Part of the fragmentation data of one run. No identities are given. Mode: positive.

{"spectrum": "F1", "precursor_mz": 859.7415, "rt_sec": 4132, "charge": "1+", "mz": [719.8424,843.9220,184.0187,842.7987,718.8611,675.7028,717.7412,474.4325,801.5667,186.0361,185.1134,575.6254,463.3394,852.1057], "intensity": [1.00,0.32,0.25,0.20,0.14,0.11,0.06,0.06,0.06,0.05,0.05,0.04,0.04,0.04]}

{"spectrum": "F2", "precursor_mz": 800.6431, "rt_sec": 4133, "mz": [184.0493,548.5152,782.4296,783.6793,741.5918,659.7032,547.3853,739.3727,365.2823], "intensity": [1.00,0.21,0.11,0.10,0.09,0.09,0.08,0.06,0.04]}

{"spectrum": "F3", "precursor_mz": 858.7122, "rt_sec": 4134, "mz": [183.9763,184.9955,717.7999,186.0013,841.0018,841.7081], "intensity": [1.00,0.25,0.17,0.08,0.05,0.04]}

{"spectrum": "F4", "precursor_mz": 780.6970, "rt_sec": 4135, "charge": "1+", "mz": [509.5708,481.4549,591.6478,521.5198,721.5990,549.5612,495.5306,535.4933,762.9396,763.7330,563.6356,537.5553,507.4555,656.6366], "intensity": [1.00,0.83,0.56,0.47,0.45,0.44,0.43,0.40,0.33,0.33,0.30,0.30,0.23,0.14]}

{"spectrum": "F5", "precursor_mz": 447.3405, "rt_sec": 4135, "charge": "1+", "mz": [289.1067,430.3889,411.3795,389.2316,340.9287,345.3153,262.0272,405.8906,131.0397,388.1368,431.1686,303.3459,403.4523,412.1145], "intensity": [1.00,0.58,0.51,0.50,0.40,0.39,0.34,0.33,0.29,0.28,0.28,0.27,0.25,0.25]}

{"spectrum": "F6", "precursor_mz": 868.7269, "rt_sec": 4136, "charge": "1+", "mz": [809.6649,851.0988,612.7283,812.7542,810.9460,825.8572,490.4384,756.7028,851.8953,682.4432,691.3141,585.5352,794.8750,850.2659], "intensity": [1.00,0.77,0.44,0.28,0.25,0.25,0.23,0.23,0.22,0.22,0.22,0.21,0.19,0.19]}

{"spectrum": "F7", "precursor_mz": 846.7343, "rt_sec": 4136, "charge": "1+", "mz": [184.0704,95.0842,109.0997,121.0994,135.1148,185.0741,123.1149,93.0685,97.0999,549.4684,107.0841,96.0875,548.4650,124.9981], "intensity": [1.00,0.26,0.17,0.15,0.11,0.10,0.09,0.08,0.07,0.07,0.07,0.06,0.06,0.05]}

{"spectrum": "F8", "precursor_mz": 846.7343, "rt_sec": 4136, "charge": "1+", "mz": [575.5839,830.0575,829.4216,590.6801,593.4329,548.4463,546.4202,564.6930,602.5539,635.5493,550.6479,576.8229,634.1232,591.5652], "intensity": [1.00,0.93,0.82,0.69,0.65,0.61,0.58,0.42,0.38,0.37,0.36,0.36,0.35,0.35]}

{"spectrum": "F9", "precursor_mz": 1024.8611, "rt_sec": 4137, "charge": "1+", "mz": [563.6661,581.6150,1007.1465,989.8545,577.6691,1006.1897,1008.1527,313.3683,964.3004,427.3878,965.0706,965.9078,388.0589,339.2845], "intensity": [1.00,0.31,0.27,0.17,0.16,0.14,0.13,0.12,0.12,0.11,0.09,0.09,0.09,0.09]}

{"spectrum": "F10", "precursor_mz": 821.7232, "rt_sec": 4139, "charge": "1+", "mz": [184.0704,95.0843,524.4608,576.4907,522.4501,109.0998,548.4594,549.4722,547.4568,575.4858,185.0736,146.9795,550.4771,523.4528], "intensity": [1.00,0.20,0.16,0.16,0.14,0.14,0.13,0.12,0.12,0.12,0.11,0.11,0.10,0.09]}

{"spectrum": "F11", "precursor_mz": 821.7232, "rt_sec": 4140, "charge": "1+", "mz": [804.7343,522.4282,550.5418,576.4805,548.4795,575.5480,521.4468,523.6050,549.5043,786.8293,524.5509,547.4915,604.6501,574.6050], "intensity": [1.00,0.31,0.31,0.30,0.28,0.24,0.21,0.20,0.20,0.20,0.17,0.15,0.13,0.13]}

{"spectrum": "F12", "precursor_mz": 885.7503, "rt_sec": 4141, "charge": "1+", "mz": [868.3792,184.1453,601.5896,869.2981,870.0612,632.8029,566.4860,564.7984,713.7229,680.6538,607.7090,656.6434,710.6730,843.3788], "intensity": [1.00,0.84,0.80,0.63,0.57,0.53,0.52,0.52,0.46,0.40,0.39,0.38,0.37,0.37]}

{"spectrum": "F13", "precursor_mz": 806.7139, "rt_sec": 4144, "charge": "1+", "mz": [184.0704,507.4327,521.4474,535.4634,185.0740,95.0842,589.5092,561.4781,109.0998,547.4622,509.4477,493.4164,135.1149,186.0747], "intensity": [1.00,0.48,0.31,0.29,0.26,0.20,0.18,0.17,0.14,0.12,0.11,0.10,0.10,0.10]}

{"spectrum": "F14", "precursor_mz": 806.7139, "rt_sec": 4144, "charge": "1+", "mz": [681.1033,747.6327,623.4900,555.6324,750.7148,512.3751,698.4447,660.7924,789.2510,675.6951,185.0821,508.5455,609.4468,295.2566], "intensity": [1.00,0.92,0.58,0.52,0.46,0.42,0.42,0.42,0.41,0.41,0.40,0.33,0.29,0.29]}

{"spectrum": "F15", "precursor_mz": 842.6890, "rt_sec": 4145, "mz": [184.0142,576.4987,836.7518,824.4290,718.6825,505.3897,801.3770,818.5927,697.5688,573.2087,620.7869,701.5322,560.8081,815.0123], "intensity": [1.00,0.44,0.41,0.39,0.37,0.35,0.28,0.28,0.27,0.22,0.20,0.19,0.17,0.16]}

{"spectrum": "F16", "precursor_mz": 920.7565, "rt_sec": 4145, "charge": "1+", "mz": [903.7819,599.5286,601.5281,861.6694,623.6288,621.4913,573.5831,625.5493,885.7411,737.7584,647.5226,575.5469,649.6268], "intensity": [1.00,0.56,0.38,0.38,0.17,0.17,0.13,0.11,0.09,0.08,0.06,0.06,0.04]}

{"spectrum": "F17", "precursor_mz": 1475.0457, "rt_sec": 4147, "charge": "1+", "mz": [871.5424,876.5442,873.5991,872.9294,601.6837,1457.1847,875.4099,852.9008,874.7030,1415.0338,1432.3140,1312.7531,853.6115,881.7999], "intensity": [1.00,0.59,0.59,0.54,0.48,0.48,0.47,0.38,0.35,0.34,0.29,0.28,0.26,0.25]}

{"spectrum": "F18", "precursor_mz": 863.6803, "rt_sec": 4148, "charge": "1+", "mz": [197.0207,667.6443,781.6860,739.7466,831.8794,767.6768,713.6503,832.9484,643.6013,577.7035,645.6864,527.7667,603.5385,655.6145], "intensity": [1.00,0.45,0.32,0.30,0.27,0.20,0.18,0.17,0.17,0.16,0.16,0.15,0.14,0.14]}

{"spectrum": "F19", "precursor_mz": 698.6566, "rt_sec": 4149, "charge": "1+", "mz": [680.7202,681.7350,425.4117,642.2829,655.7843,625.4946,639.5735,600.6458,656.4609,653.9771,509.3913,638.4870,551.4891,640.4406], "intensity": [1.00,0.70,0.54,0.24,0.19,0.17,0.15,0.15,0.14,0.13,0.13,0.12,0.12,0.12]}

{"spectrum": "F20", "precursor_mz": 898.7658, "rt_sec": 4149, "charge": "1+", "mz": [881.8871,643.5609,645.6661,571.5888,551.6584,619.6591,467.1209,709.8259,595.4811,880.1959,839.7931,573.2151,601.7059,671.6735], "intensity": [1.00,0.50,0.50,0.46,0.38,0.35,0.26,0.21,0.20,0.19,0.18,0.18,0.18,0.18]}

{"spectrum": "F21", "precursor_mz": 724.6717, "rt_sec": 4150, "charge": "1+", "mz": [708.6821,707.7490,452.4080,364.2457,564.6130,666.5986,365.2067,451.3544,706.9929,536.5437,454.4253,453.3701,480.5255,361.2986], "intensity": [1.00,0.47,0.45,0.39,0.33,0.30,0.29,0.20,0.17,0.17,0.16,0.14,0.14,0.13]}

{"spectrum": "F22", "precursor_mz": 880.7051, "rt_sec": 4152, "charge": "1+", "mz": [184.0132,821.7906,821.0691,197.0514,837.7920,755.5529,863.8721,599.7714,421.6856,871.3923,845.7218,581.7089,725.0680,496.3513], "intensity": [1.00,0.82,0.19,0.12,0.10,0.08,0.08,0.07,0.06,0.06,0.06,0.05,0.05,0.04]}

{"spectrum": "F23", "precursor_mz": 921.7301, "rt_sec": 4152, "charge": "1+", "mz": [184.0702,95.0845,121.0997,109.0996,135.1147,576.4933,93.0685,91.0531,577.4962,133.0996,149.1304,97.1000,768.2338,691.5757], "intensity": [1.00,0.14,0.14,0.10,0.09,0.09,0.08,0.08,0.08,0.07,0.06,0.06,0.06,0.05]}

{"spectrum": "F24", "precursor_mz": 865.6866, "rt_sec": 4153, "mz": [197.1647,806.8123,847.9135,669.8152,198.2081,556.9860,407.3776,833.8608,472.4609,769.0922,834.6198,672.7417,532.7795,619.4885], "intensity": [1.00,0.88,0.57,0.46,0.34,0.31,0.30,0.30,0.27,0.27,0.27,0.25,0.22,0.20]}

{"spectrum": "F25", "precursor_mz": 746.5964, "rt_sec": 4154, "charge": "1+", "mz": [184.0004,605.6235], "intensity": [1.00,0.16]}

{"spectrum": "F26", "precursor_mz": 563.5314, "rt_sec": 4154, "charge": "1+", "mz": [307.2533,313.3200,327.3707,239.2144,149.1787,253.3207,558.2635,135.1682,281.3485,151.1981,389.3992,237.2062,149.9133,121.0828], "intensity": [1.00,0.80,0.68,0.55,0.38,0.34,0.33,0.32,0.30,0.27,0.25,0.23,0.23,0.22]}

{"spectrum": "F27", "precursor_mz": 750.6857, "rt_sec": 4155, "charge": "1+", "mz": [184.0703,185.0739,387.2838,186.0744,361.2682], "intensity": [1.00,0.26,0.12,0.09,0.06]}

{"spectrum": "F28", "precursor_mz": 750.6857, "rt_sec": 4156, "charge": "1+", "mz": [733.7921,451.4556,750.6932,183.9383,390.3117,364.2356,732.8223,589.5802,361.2667,387.3231,479.5215,453.5127,477.5390,561.6716], "intensity": [1.00,0.95,0.77,0.76,0.74,0.51,0.48,0.38,0.32,0.32,0.30,0.28,0.25,0.21]}

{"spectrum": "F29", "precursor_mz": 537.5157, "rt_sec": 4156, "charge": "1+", "mz": [282.2750,95.0843,109.0997,300.0576,123.1152,149.0427,299.3027,299.0565,239.2331,97.0998,281.2915,416.0314,281.0456,284.9547], "intensity": [1.00,0.78,0.52,0.39,0.39,0.38,0.36,0.31,0.31,0.31,0.27,0.20,0.20,0.18]}

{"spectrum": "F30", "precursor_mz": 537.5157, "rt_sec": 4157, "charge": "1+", "mz": [123.1270,225.2336,425.4112,520.0216,525.1718,495.5197,412.0355,313.2719,264.3301,520.7106,408.7063,303.2391,113.0800,137.0767], "intensity": [1.00,0.89,0.75,0.70,0.60,0.48,0.42,0.37,0.32,0.29,0.27,0.27,0.25,0.24]}

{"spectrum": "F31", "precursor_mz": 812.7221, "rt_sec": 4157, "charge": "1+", "mz": [184.0704,207.9946,605.5377], "intensity": [1.00,0.20,0.04]}

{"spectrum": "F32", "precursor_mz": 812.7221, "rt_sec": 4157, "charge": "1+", "mz": [753.5862,794.7734,558.6721,556.6886,795.5326,184.1443,605.6642,611.8392,572.5646,474.4055,557.5266,570.6454,555.6373,565.4475], "intensity": [1.00,0.89,0.62,0.58,0.57,0.57,0.57,0.52,0.49,0.42,0.41,0.39,0.36,0.30]}

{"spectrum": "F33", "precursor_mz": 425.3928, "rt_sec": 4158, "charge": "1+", "mz": [281.3331,263.3290,185.1626,127.1251,98.9885,109.0667,169.0966,141.1290,239.2270,113.1396,405.3007,95.1246,111.1282,269.2126], "intensity": [1.00,0.40,0.30,0.28,0.22,0.20,0.19,0.12,0.11,0.11,0.11,0.10,0.08,0.06]}

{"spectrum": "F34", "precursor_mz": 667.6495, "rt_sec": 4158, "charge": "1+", "mz": [649.7601,311.2683,543.5634,557.5112,312.2780,611.5682,585.5104,449.4775,517.5462,650.8355,625.5032,489.3262,597.6317,283.2643], "intensity": [1.00,0.71,0.66,0.50,0.49,0.42,0.38,0.36,0.35,0.30,0.29,0.26,0.25,0.23]}

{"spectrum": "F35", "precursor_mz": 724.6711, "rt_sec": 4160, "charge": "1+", "mz": [707.5305,666.5912,600.6776,681.5352,664.6395,716.9777,682.8535,624.6996,231.1872,627.4415,581.4471,679.9557,545.4746,601.5065], "intensity": [1.00,0.85,0.26,0.25,0.23,0.20,0.19,0.16,0.13,0.11,0.10,0.09,0.08,0.08]}

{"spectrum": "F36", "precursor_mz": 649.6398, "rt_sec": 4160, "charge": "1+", "mz": [649.6370,95.0843,97.1000,239.2334,109.0997,297.2743,99.1156,123.1152,111.1155,113.1310,127.1462,137.1303,257.2432,165.1614], "intensity": [1.00,0.62,0.45,0.45,0.43,0.35,0.28,0.25,0.19,0.17,0.13,0.13,0.13,0.09]}

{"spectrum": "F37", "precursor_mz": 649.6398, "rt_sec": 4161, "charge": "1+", "mz": [393.4164,375.4501,337.3406,239.2367,297.2466,225.1674,183.1739,631.7183,197.1494,253.2859,211.2659,169.1000,267.3022,281.2716], "intensity": [1.00,0.98,0.73,0.60,0.44,0.42,0.39,0.38,0.36,0.31,0.30,0.29,0.28,0.28]}

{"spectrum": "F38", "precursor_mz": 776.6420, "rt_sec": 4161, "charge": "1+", "mz": [184.0471,591.5731,758.6703,185.0255,392.4427], "intensity": [1.00,0.12,0.06,0.05,0.05]}

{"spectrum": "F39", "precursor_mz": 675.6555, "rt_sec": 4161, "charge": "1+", "mz": [97.0999,111.1153,95.0843,675.6453,109.0997,123.1151,125.1307,121.0994,135.1148,239.2332,137.1303,265.2488,297.2744,149.1303], "intensity": [1.00,0.53,0.29,0.26,0.24,0.14,0.14,0.07,0.06,0.06,0.06,0.05,0.05,0.05]}

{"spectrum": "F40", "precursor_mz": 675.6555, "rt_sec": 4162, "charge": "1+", "mz": [419.3940,401.3893,657.6857,391.4330,373.4361,393.3036,289.3423,281.3073,297.2164,375.3853,303.2824], "intensity": [1.00,0.47,0.12,0.10,0.09,0.08,0.05,0.05,0.04,0.04,0.04]}

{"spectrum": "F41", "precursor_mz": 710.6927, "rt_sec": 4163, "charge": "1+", "mz": [693.6809,675.6941,692.5840,694.3912,650.7773,665.9185,565.7239,651.5591], "intensity": [1.00,0.60,0.41,0.06,0.05,0.05,0.04,0.04]}

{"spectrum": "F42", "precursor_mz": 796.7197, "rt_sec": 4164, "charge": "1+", "mz": [184.0704,551.4858,550.4824,496.4365,523.4551,497.4395,522.4513,579.5158,95.0842,109.0997,737.5353,146.9795,578.5125,525.4688], "intensity": [1.00,0.21,0.18,0.16,0.15,0.15,0.12,0.11,0.10,0.08,0.08,0.08,0.07,0.06]}

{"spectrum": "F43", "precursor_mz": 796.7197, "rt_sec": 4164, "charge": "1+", "mz": [551.5460,496.5364,497.4933,550.5543,523.5323,579.5913,522.5243,779.7683,737.5878,578.5813,495.4952,525.5312,524.5422,549.5869], "intensity": [1.00,0.83,0.78,0.76,0.64,0.63,0.53,0.47,0.42,0.38,0.33,0.32,0.30,0.20]}

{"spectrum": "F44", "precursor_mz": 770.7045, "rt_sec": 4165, "mz": [525.5310,524.5250,496.5187,497.4984,553.5776,552.5740,495.4678,523.5354,711.5861,183.9781,551.5326,752.7271], "intensity": [1.00,0.87,0.81,0.75,0.48,0.27,0.25,0.22,0.21,0.19,0.06,0.04]}

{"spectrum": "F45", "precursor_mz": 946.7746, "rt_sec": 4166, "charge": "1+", "mz": [601.5385,929.7399,647.4890,649.5723,625.5186,599.5442,311.2616], "intensity": [1.00,0.40,0.15,0.10,0.07,0.06,0.04]}

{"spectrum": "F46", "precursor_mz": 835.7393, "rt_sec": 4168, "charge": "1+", "mz": [184.0703,653.5908,737.5533,146.9783,584.0406,450.0020,215.1775,189.2427,340.9026,248.0114,133.0911,104.0676,98.0549], "intensity": [1.00,0.11,0.09,0.07,0.06,0.06,0.05,0.05,0.05,0.05,0.05,0.05,0.04]}

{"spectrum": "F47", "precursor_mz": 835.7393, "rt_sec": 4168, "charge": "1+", "mz": [777.7356,583.5276,555.5945,778.7391,819.7812,581.5492,595.5958,580.5558,793.7058,625.5811,651.7156,597.7921,537.4978,637.5273], "intensity": [1.00,0.43,0.41,0.40,0.37,0.33,0.31,0.21,0.20,0.19,0.19,0.18,0.18,0.17]}

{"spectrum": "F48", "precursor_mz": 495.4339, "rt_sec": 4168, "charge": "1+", "mz": [495.4331,95.0843,109.0997,123.1151,183.1714,97.0999,211.2022,137.1304,439.1961,111.1153,239.2329,165.1613,383.1348], "intensity": [1.00,0.87,0.71,0.32,0.23,0.22,0.17,0.12,0.11,0.11,0.10,0.07,0.06]}

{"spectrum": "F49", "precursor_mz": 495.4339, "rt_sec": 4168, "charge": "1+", "mz": [211.1838,239.2101,183.1280,439.2251,109.0891,123.1459,137.1336,221.1517,440.2764,111.1338,165.1125,193.1985,151.1546], "intensity": [1.00,0.98,0.93,0.62,0.26,0.21,0.19,0.14,0.10,0.09,0.08,0.05,0.05]}

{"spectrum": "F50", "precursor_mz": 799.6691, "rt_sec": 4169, "mz": [571.5133,517.4761,599.5483,543.4722,545.4913,549.5930,521.5227,577.5351,495.5209,523.5966,627.6418,489.5230], "intensity": [1.00,0.80,0.77,0.75,0.33,0.10,0.09,0.09,0.08,0.05,0.05,0.04]}

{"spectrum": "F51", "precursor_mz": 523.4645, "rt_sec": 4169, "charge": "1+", "mz": [95.0843,109.0997,123.1151,97.0999,523.4602,137.1305,111.1152,211.2022,121.0994,110.1029,239.2332,151.1459], "intensity": [1.00,0.63,0.27,0.23,0.12,0.11,0.11,0.07,0.05,0.04,0.04,0.04]}

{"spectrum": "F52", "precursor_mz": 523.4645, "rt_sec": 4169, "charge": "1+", "mz": [211.1559,239.2023,137.1505,123.0793,109.0747,266.2249,221.2448,151.1845,267.2827,125.1051,193.1534,183.2005,265.2896,449.3347], "intensity": [1.00,0.97,0.19,0.16,0.11,0.11,0.10,0.07,0.07,0.07,0.07,0.06,0.05,0.04]}

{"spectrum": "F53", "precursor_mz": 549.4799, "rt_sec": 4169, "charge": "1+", "mz": [549.4800,95.0844,109.0998,97.1000,121.0996,135.1150,123.1153,111.1154,265.2490,211.2025,137.1306,149.1304,237.2180,239.2336], "intensity": [1.00,0.48,0.34,0.24,0.21,0.20,0.20,0.13,0.13,0.12,0.11,0.10,0.09,0.06]}

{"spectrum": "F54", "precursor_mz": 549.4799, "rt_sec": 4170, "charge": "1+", "mz": [265.2188,237.1667,211.1232,313.2321,239.2084,247.2333,321.2637,285.2014,475.4874,219.1222,135.0136,149.0640,137.0263,123.0680], "intensity": [1.00,0.49,0.43,0.23,0.23,0.22,0.21,0.19,0.18,0.16,0.15,0.14,0.12,0.10]}

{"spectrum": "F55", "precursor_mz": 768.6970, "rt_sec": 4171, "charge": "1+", "mz": [495.5059,551.6124,523.5372,709.5723,467.4930,444.3842,579.7148], "intensity": [1.00,0.62,0.58,0.30,0.24,0.12,0.10]}

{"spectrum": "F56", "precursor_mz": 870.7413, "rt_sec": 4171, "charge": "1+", "mz": [853.7535,549.4883,597.5081,625.5471,571.4865,523.5093,575.5841,599.5301,601.6193,835.7566,573.5121,577.5508,603.5786,287.2054], "intensity": [1.00,0.97,0.20,0.18,0.16,0.13,0.12,0.10,0.09,0.08,0.07,0.07,0.07,0.04]}

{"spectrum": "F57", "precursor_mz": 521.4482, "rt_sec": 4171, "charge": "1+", "mz": [521.4484,95.0844,109.0998,121.0996,135.1150,97.1000,123.1152,183.1716,111.1154,149.1304,265.2489,137.1306,237.2181,93.0687], "intensity": [1.00,0.93,0.68,0.36,0.35,0.35,0.31,0.22,0.17,0.17,0.14,0.13,0.11,0.11]}

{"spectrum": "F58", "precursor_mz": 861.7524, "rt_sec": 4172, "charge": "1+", "mz": [585.5953,583.5273,595.5699,662.7379,611.6038,845.7617,621.5878,574.5613,561.6744,690.6932,437.3870,844.6090,607.6810,633.6327], "intensity": [1.00,0.78,0.74,0.59,0.46,0.45,0.40,0.37,0.36,0.30,0.29,0.27,0.25,0.25]}

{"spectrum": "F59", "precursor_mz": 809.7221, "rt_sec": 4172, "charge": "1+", "mz": [791.7279,313.3323,637.8168,543.5731,498.0842,535.4678,525.6384,581.5480,497.4628,365.9084,311.3193,479.5441,496.2214,546.3701], "intensity": [1.00,0.40,0.37,0.36,0.34,0.32,0.30,0.29,0.29,0.28,0.26,0.24,0.23,0.21]}

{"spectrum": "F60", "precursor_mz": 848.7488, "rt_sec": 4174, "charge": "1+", "mz": [577.5017,576.4982,549.4709,548.4673,184.0705,95.0843,575.4955,109.0998,121.0995,135.1149,547.4633,237.2177,265.2488,238.2212], "intensity": [1.00,0.85,0.79,0.69,0.38,0.29,0.26,0.22,0.21,0.20,0.18,0.16,0.16,0.15]}

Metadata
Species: Homo sapiens
Mass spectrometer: LTQ Orbitrap Velos
Study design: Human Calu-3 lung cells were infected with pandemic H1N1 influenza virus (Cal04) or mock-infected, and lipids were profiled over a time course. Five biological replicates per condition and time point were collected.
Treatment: mock infection
Time: 12 h
Material: cultured lung cells, lipid extract
Extract: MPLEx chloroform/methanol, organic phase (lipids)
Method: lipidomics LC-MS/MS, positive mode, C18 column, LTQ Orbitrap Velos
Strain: Calu-3
Study: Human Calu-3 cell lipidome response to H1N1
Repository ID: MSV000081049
